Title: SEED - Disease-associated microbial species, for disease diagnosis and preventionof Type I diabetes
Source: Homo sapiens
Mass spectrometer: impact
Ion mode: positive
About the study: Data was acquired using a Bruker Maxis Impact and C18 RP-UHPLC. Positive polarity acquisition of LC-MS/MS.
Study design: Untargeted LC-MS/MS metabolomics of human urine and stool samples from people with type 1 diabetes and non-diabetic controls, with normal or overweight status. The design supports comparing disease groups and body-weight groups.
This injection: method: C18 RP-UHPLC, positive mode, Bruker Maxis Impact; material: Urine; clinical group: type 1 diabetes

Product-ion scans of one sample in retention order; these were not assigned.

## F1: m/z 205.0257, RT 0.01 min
mz	Relative intensity
192.9964	0.024
184.9684	0.032
181.0136	0.070
174.9868	0.151
166.9600	0.030
163.0028	0.208
156.9751	0.104
153.0211	0.115
144.9937	0.268
138.9900	0.041
138.9661	0.045
135.0070	0.195
120.9808	0.046
116.9981	0.272
102.9702	0.171
98.9864	0.534
84.9599	1.000

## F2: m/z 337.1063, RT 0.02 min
mz	Relative intensity
337.1077	0.292
312.9275	0.114
308.9090	0.066
294.9185	0.118
276.9751	0.313
276.9087	0.066
268.9494	0.103
260.9623	0.089
259.9662	0.125
258.9645	1.000
250.9408	0.663
233.9708	0.177
232.9299	0.350
222.9450	0.178
217.0085	0.072
214.9197	0.223
204.9368	0.083
198.9966	0.220
194.9509	0.191
186.9224	0.159
176.9390	0.143
158.9314	0.184

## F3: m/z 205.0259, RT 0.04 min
mz	Relative intensity
184.9683	0.062
181.0141	0.064
174.9858	0.210
163.0036	0.203
158.9894	0.025
156.9768	0.053
153.0203	0.082
144.9930	0.208
135.0078	0.257
120.9810	0.057
116.9967	0.315
102.9705	0.166
98.9867	0.519
84.9601	1.000

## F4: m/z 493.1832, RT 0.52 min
mz	Relative intensity
328.1053	0.015
306.0002	0.022
271.0762	0.029
247.1297	0.018
232.0297	0.015
228.1041	0.072
198.0923	0.018
182.0286	0.034
167.0909	0.094
167.0574	0.074
166.0875	0.847
153.0743	0.032
152.0715	0.437
151.0635	0.032
149.0608	0.065
141.0190	0.019
140.0172	0.026
131.0491	0.053
121.0850	0.118
120.0815	1.000
107.0488	0.017
103.0543	0.023

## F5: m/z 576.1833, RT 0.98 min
mz	Relative intensity
396.0571	0.019
270.0289	0.021
261.0621	0.012
252.0168	0.013
240.0282	0.012
206.1018	0.026
206.0460	0.013
205.0977	0.223
198.0686	0.015
197.0654	0.082
196.0618	0.833
189.0748	0.143
188.0717	1.000
159.0938	0.036
159.0298	0.013
147.0637	0.012
146.0610	0.099
132.0821	0.014
122.0324	0.062
121.0290	0.730
118.0660	0.013
113.0246	0.011

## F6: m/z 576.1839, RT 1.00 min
mz	Relative intensity
420.2019	0.012
396.0639	0.014
270.0296	0.022
261.1468	0.013
252.0166	0.011
240.0269	0.012
206.1010	0.034
206.0444	0.012
205.0984	0.263
197.0645	0.076
196.0616	0.782
190.0805	0.015
189.0759	0.128
188.0719	1.000
178.0520	0.016
159.0935	0.022
146.0609	0.099
144.0818	0.019
132.1038	0.017
132.0818	0.013
122.0330	0.059
121.0289	0.687

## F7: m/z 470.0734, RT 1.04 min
mz	Relative intensity
312.0405	0.159
294.0280	0.062
288.0396	0.187
271.0322	0.124
270.0303	1.000
263.0454	0.048
258.0111	0.047
255.0296	0.075
253.0243	0.077
252.0200	0.549
245.0316	0.041
244.0499	0.061
234.0098	0.249
231.0173	0.062
226.0386	0.102
213.0131	0.048
212.0220	0.064
211.0604	0.081
190.0190	0.042
188.0715	0.088
136.0628	0.054
121.0286	0.064

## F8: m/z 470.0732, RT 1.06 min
mz	Relative intensity
312.0405	0.129
298.0250	0.054
294.0309	0.102
288.0412	0.302
271.0337	0.128
270.0305	1.000
263.0437	0.044
255.0278	0.094
253.0226	0.108
252.0204	0.559
245.0338	0.054
244.0534	0.044
234.0085	0.205
226.0422	0.111
215.9980	0.068
213.0062	0.098
212.0262	0.051
211.0585	0.088
208.0289	0.047
188.0714	0.102
136.0633	0.089
121.0303	0.089

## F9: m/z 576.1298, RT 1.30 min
mz	Relative intensity
416.0857	0.200
415.0826	0.861
398.0766	0.080
397.0726	0.405
371.0924	0.115
358.0618	0.048
353.0821	0.060
346.1160	0.054
345.1137	0.226
328.1066	0.047
327.1030	0.248
272.0456	0.271
255.0380	0.126
254.0350	1.000
236.0245	0.410
228.0558	0.266
218.0138	0.134
210.0453	0.271
192.0343	0.168
180.0666	0.066
174.0232	0.051
105.0335	0.098

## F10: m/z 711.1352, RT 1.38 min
mz	Relative intensity
413.0591	0.077
412.0560	0.467
395.0502	0.088
394.0465	0.452
375.0606	0.096
374.0559	0.438
369.0447	0.168
356.0460	0.256
353.0395	0.065
352.0355	0.455
334.0252	0.229
325.0533	0.098
324.0416	0.136
306.0302	0.085
297.0493	0.098
296.0457	0.596
278.0350	0.304
272.0454	0.317
255.0375	0.118
254.0352	1.000
236.0249	0.419
218.0145	0.139

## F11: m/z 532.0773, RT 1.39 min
mz	Relative intensity
374.0561	0.144
356.0455	0.095
353.1538	0.049
352.1499	0.195
352.0350	0.121
325.0555	0.095
324.0396	0.076
296.0452	0.198
278.0365	0.072
272.0464	0.324
258.0118	0.186
255.0355	0.116
254.0350	1.000
240.0000	0.057
237.0268	0.063
236.0242	0.422
228.0550	0.139
218.0144	0.157
210.0461	0.178
192.0349	0.088
180.0694	0.054
105.0359	0.079

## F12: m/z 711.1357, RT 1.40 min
mz	Relative intensity
413.0579	0.060
412.0558	0.349
395.0504	0.066
394.0457	0.389
375.0575	0.068
374.0559	0.380
369.0443	0.139
356.0457	0.214
353.0371	0.060
352.0352	0.375
334.0246	0.167
325.0532	0.106
324.0404	0.132
306.0294	0.063
297.0479	0.059
296.0456	0.536
278.0353	0.257
272.0456	0.275
255.0382	0.087
254.0349	1.000
236.0245	0.429
218.0145	0.142
